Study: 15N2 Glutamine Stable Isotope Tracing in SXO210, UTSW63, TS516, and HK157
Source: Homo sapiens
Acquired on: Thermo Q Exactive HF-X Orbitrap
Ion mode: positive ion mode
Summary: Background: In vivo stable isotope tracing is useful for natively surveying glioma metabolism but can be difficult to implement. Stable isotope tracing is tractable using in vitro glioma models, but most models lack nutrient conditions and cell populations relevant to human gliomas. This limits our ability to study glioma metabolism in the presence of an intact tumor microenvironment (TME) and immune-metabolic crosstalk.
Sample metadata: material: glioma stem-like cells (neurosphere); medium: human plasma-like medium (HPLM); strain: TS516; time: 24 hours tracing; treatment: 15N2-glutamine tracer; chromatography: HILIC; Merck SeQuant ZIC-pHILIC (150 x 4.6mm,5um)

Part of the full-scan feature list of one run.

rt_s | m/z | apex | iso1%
100 | 212.236 | 2.2e5 | -
100 | 204.105 | 1.7e5 | -
100 | 78.955 | 6.3e4 | -
100 | 518.320 | 4.8e4 | -
101 | 138.091 | 3.5e5 | -
101 | 352.131 | 8.8e4 | -
101 | 326.231 | 6.9e4 | -
101 | 97.064 | 5.3e4 | -
103 | 312.361 | 1.6e5 | -
103 | 132.065 | 6.0e4 | -
103 | 412.304 | 5.7e4 | -
104 | 301.284 | 1.7e5 | -
104 | 285.333 | 1.2e5 | -
104 | 108.080 | 6.3e4 | -
104 | 384.309 | 5.8e4 | -
104 | 262.110 | 4.4e4 | -
104 | 304.328 | 4.4e4 | -
104 | 147.076 | 3.7e4 | -
104 | 121.101 | 3.2e4 | -
105 | 241.235 | 3.6e5 | -
105 | 331.204 | 3.5e5 | -
105 | 300.288 | 3.1e5 | 22
105 | 189.069 | 7.9e4 | -
105 | 368.278 | 6.6e4 | -
105 | 82.052 | 6.4e4 | -
105 | 339.344 | 5.1e4 | -
105 | 213.159 | 3.4e4 | -
106 | 98.984 | 2.0e5 | -
106 | 307.110 | 9.7e4 | -
106 | 304.203 | 8.5e4 | -
106 | 160.901 | 7.3e4 | -
106 | 796.581 | 4.8e4 | -
106 | 383.216 | 4.7e4 | -
106 | 354.283 | 4.2e4 | -
106 | 455.391 | 3.6e4 | -
107 | 480.307 | 2.6e5 | 32
107 | 304.398 | 1.1e5 | -
107 | 468.307 | 9.3e4 | -
107 | 172.152 | 6.5e4 | -
107 | 250.093 | 6.1e4 | -
107 | 341.304 | 5.8e4 | -
107 | 782.602 | 4.7e4 | -
107 | 75.067 | 4.0e4 | -
107 | 74.060 | 4.0e4 | -
107 | 486.293 | 3.7e4 | -
107 | 663.450 | 3.6e4 | -
107 | 157.108 | 3.5e4 | -
108 | 482.322 | 1.8e5 | -
108 | 345.281 | 1.0e5 | -
108 | 188.092 | 8.9e4 | -
108 | 142.116 | 8.9e4 | -
108 | 176.875 | 8.1e4 | -
108 | 464.142 | 7.9e4 | -
108 | 126.091 | 7.6e4 | -
108 | 100.112 | 5.6e4 | -
108 | 310.200 | 5.5e4 | -
108 | 240.206 | 5.3e4 | -
108 | 143.081 | 3.6e4 | -
108 | 794.566 | 3.0e4 | -
109 | 150.112 | 1.6e5 | -
109 | 85.076 | 9.4e4 | -
109 | 439.299 | 7.1e4 | -
109 | 76.074 | 6.2e4 | -
109 | 144.927 | 5.8e4 | -
109 | 423.287 | 5.7e4 | -
109 | 128.070 | 5.5e4 | -
109 | 400.360 | 5.4e4 | -
109 | 525.372 | 3.5e4 | -
109 | 193.054 | 3.1e4 | -
111 | 227.175 | 8.8e4 | -
112 | 132.101 | 3.0e5 | -
112 | 102.055 | 2.2e5 | -
112 | 210.079 | 1.2e5 | -
112 | 89.059 | 9.1e4 | -
112 | 363.288 | 6.1e4 | -
112 | 430.387 | 4.6e4 | -
112 | 415.210 | 4.4e4 | -
112 | 214.099 | 3.7e4 | -
113 | 438.296 | 2.5e5 | -
113 | 304.308 | 1.7e5 | -
113 | 189.052 | 1.4e5 | -
113 | 770.507 | 1.2e5 | 42
113 | 304.200 | 1.0e5 | -
113 | 147.055 | 8.6e4 | -
113 | 414.320 | 6.9e4 | -
113 | 130.086 | 5.6e4 | -
113 | 409.281 | 4.6e4 | -
113 | 145.097 | 3.6e4 | -
113 | 444.235 | 3.5e4 | -
113 | 364.260 | 3.3e4 | -
114 | 798.539 | 1.9e5 | -
114 | 224.851 | 1.4e5 | -
114 | 309.125 | 1.2e5 | -
114 | 306.263 | 9.0e4 | -
114 | 369.121 | 3.3e4 | -
115 | 198.185 | 2.4e5 | -
115 | 118.061 | 1.9e5 | -
115 | 282.145 | 1.7e5 | -
115 | 304.310 | 1.7e5 | -
115 | 180.174 | 1.2e5 | -
